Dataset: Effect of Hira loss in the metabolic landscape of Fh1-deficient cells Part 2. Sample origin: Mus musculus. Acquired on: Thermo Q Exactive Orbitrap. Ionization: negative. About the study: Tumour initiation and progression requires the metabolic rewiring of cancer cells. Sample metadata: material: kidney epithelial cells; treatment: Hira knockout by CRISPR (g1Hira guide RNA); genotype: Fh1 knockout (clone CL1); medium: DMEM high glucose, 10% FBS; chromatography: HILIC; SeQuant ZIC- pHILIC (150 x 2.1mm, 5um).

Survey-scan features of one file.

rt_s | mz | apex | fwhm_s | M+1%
21 | 101.061 | 7.7e6 | 17 | 6
35 | 93.035 | 1.8e6 | 87 | -
51 | 87.045 | 1.3e6 | 56 | -
52 | 91.022 | 2.4e6 | 37 | -
53 | 101.061 | 7.8e6 | 29 | -
57 | 169.098 | 1.5e6 | 57 | -
70 | 885.551 | 1.7e6 | 9 | 49
71 | 473.283 | 1.3e7 | 10 | 31
71 | 747.519 | 1.4e6 | 11 | -
71 | 535.284 | 1.2e6 | 10 | 37
72 | 748.529 | 1.3e6 | 15 | 40
74 | 655.423 | 6.8e6 | 10 | 46
74 | 844.573 | 1.8e6 | 18 | 53
75 | 818.557 | 7.9e6 | 18 | 50
75 | 846.588 | 3.7e6 | 18 | 52
75 | 816.542 | 1.6e6 | 16 | 49
75 | 842.557 | 1.4e6 | 16 | 49
76 | 792.541 | 7.5e6 | 18 | 46
76 | 820.572 | 5.1e6 | 18 | 44
76 | 790.526 | 4.3e6 | 16 | 45
76 | 325.185 | 2.8e6 | 13 | 19
77 | 283.264 | 2.7e7 | 14 | 18
77 | 311.169 | 4.3e6 | 11 | 19
77 | 281.249 | 2.9e6 | 14 | 22
77 | 265.148 | 2.2e6 | 10 | 13
77 | 297.153 | 1.8e6 | 11 | 22
77 | 764.511 | 1.8e6 | 16 | 42
77 | 328.232 | 1.3e6 | 14 | -
77 | 269.249 | 1.2e6 | 14 | 23
79 | 255.233 | 3.2e7 | 13 | 17
79 | 253.218 | 1.2e6 | 13 | 17
80 | 277.181 | 1.4e7 | 10 | 18
80 | 388.156 | 5.8e6 | 15 | 27
80 | 227.202 | 3.6e6 | 11 | 15
81 | 293.176 | 1.7e7 | 9 | 18
81 | 309.171 | 2.3e6 | 9 | 20
81 | 244.138 | 1.4e6 | 9 | -
82 | 395.244 | 8.7e7 | 14 | 23
82 | 353.049 | 1.6e6 | 9 | 19
84 | 431.221 | 2.7e6 | 14 | 23
85 | 205.160 | 3.2e6 | 15 | 15
85 | 393.229 | 3.1e6 | 16 | 25
85 | 253.145 | 2.8e6 | 8 | 14
85 | 500.279 | 1.4e6 | 13 | 29
85 | 582.342 | 1.4e6 | 14 | 28
86 | 458.240 | 2.0e6 | 15 | 29
87 | 339.182 | 4.7e6 | 10 | 21
87 | 556.326 | 1.6e6 | 13 | 28
89 | 165.041 | 2.1e6 | 9 | -
90 | 143.108 | 3.1e6 | 59 | -
90 | 87.045 | 1.3e6 | 20 | -
90 | 221.118 | 1.3e6 | 8 | 14
92 | 237.125 | 5.9e6 | 8 | 13
92 | 188.075 | 2.7e6 | 5 | 9
94 | 129.056 | 1.9e7 | 5 | 6
94 | 202.109 | 5.8e6 | 4 | 10
94 | 174.059 | 5.6e6 | 4 | 7
94 | 190.054 | 3.9e6 | 5 | -
94 | 160.044 | 3.7e6 | 5 | -
94 | 236.093 | 2.4e6 | 8 | -
94 | 220.065 | 2.2e6 | 5 | -
94 | 188.093 | 1.5e6 | 6 | -
95 | 183.082 | 1.6e8 | 8 | 10
95 | 182.076 | 6.5e6 | 8 | -
95 | 139.093 | 4.2e6 | 8 | 10
95 | 579.334 | 2.1e6 | 5 | 31
95 | 178.051 | 1.8e6 | 8 | 10
96 | 367.172 | 2.7e6 | 5 | 18
100 | 402.193 | 3.7e6 | 9 | 20
101 | 218.103 | 4.2e7 | 11 | 9
101 | 437.215 | 8.8e6 | 9 | 19
102 | 281.099 | 3.3e6 | 9 | 9
104 | 353.049 | 3.4e6 | 11 | 22
105 | 91.022 | 2.8e6 | 79 | -
109 | 166.054 | 6.8e6 | 30 | -
110 | 169.098 | 1.3e6 | 34 | -
113 | 75.009 | 2.5e6 | 5 | -
114 | 115.077 | 2.7e6 | 57 | -
119 | 115.077 | 2.7e6 | 10 | -
123 | 93.035 | 1.8e6 | 6 | -
123 | 76.012 | 1.6e6 | 10 | -
124 | 75.009 | 8.1e7 | 14 | 2
130 | 76.012 | 2.0e6 | 19 | -
131 | 75.009 | 7.9e7 | 13 | 0
133 | 166.054 | 5.0e6 | 6 | -
133 | 93.035 | 2.0e6 | 13 | -
138 | 87.045 | 1.5e6 | 20 | -
140 | 75.009 | 6.8e7 | 10 | -
140 | 101.061 | 8.7e6 | 42 | -
144 | 93.035 | 2.0e6 | 30 | -
145 | 129.092 | 1.3e6 | 35 | -
146 | 143.108 | 2.5e6 | 78 | -
149 | 87.045 | 1.3e6 | 13 | -
150 | 129.056 | 1.8e6 | 11 | 6
153 | 166.054 | 1.0e7 | 13 | 5
154 | 239.140 | 1.2e6 | 26 | 15
155 | 237.125 | 1.6e7 | 8 | 13
157 | 599.321 | 1.4e6 | 5 | 30
158 | 183.082 | 6.6e8 | 4 | 10
158 | 353.049 | 8.7e7 | 5 | 20
